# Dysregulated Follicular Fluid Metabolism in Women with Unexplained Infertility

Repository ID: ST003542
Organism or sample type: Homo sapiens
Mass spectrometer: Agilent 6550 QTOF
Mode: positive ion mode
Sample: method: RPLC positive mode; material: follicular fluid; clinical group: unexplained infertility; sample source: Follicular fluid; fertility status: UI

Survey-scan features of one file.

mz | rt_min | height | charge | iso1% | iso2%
277.1719 | 4.07 | 2.0e3 | - | - | -
299.1097 | 4.07 | 1.6e3 | - | - | -
289.1200 | 4.07 | 1.5e3 | - | - | -
219.0985 | 4.07 | 1.5e3 | - | - | -
605.2326 | 4.07 | 1.3e3 | - | - | -
236.1443 | 4.07 | 1.3e3 | - | - | -
189.1239 | 4.07 | 9.1e2 | - | - | -
569.2565 | 4.13 | 1.0e4 | 1 | 37 | -
141.0996 | 4.13 | 9.3e3 | - | - | -
215.0852 | 4.13 | 8.5e3 | - | - | -
344.1441 | 4.13 | 8.1e3 | - | - | -
326.0977 | 4.13 | 4.3e3 | 1 | 30 | -
130.0840 | 4.13 | 3.9e3 | - | - | -
510.1899 | 4.13 | 3.6e3 | - | - | -
172.0935 | 4.13 | 3.2e3 | - | - | -
656.2606 | 4.13 | 2.1e3 | - | - | -
375.1559 | 4.13 | 1.4e3 | - | - | -
526.2119 | 4.13 | 1.3e3 | - | - | -
542.1595 | 4.13 | 1.1e3 | - | - | -
536.2077 | 4.13 | 8.7e2 | - | - | -
851.2093 | 4.19 | 2.5e4 | - | - | -
657.2580 | 4.19 | 2.5e4 | 1 | 35 | -
166.0832 | 4.19 | 2.4e4 | - | - | -
362.1050 | 4.19 | 2.1e4 | 1 | 16 | -
177.0879 | 4.19 | 2.1e4 | - | - | -
171.1462 | 4.19 | 2.0e4 | 1 | 9 | -
230.1113 | 4.19 | 1.9e4 | - | - | -
179.0911 | 4.19 | 1.8e4 | - | - | -
123.0419 | 4.19 | 1.7e4 | - | - | -
203.0067 | 4.19 | 1.5e4 | - | - | -
281.0506 | 4.19 | 1.5e4 | - | - | -
443.0048 | 4.19 | 1.5e4 | - | - | -
231.0381 | 4.19 | 1.2e4 | - | - | -
149.0574 | 4.19 | 9.6e3 | - | - | -
445.0020 | 4.19 | 8.9e3 | - | - | -
167.0679 | 4.19 | 7.8e3 | - | - | -
450.1056 | 4.19 | 6.2e3 | - | - | -
151.0739 | 4.19 | 5.9e3 | - | - | -
504.2151 | 4.19 | 5.5e3 | 1 | 52 | -
413.0976 | 4.19 | 5.0e3 | - | - | -
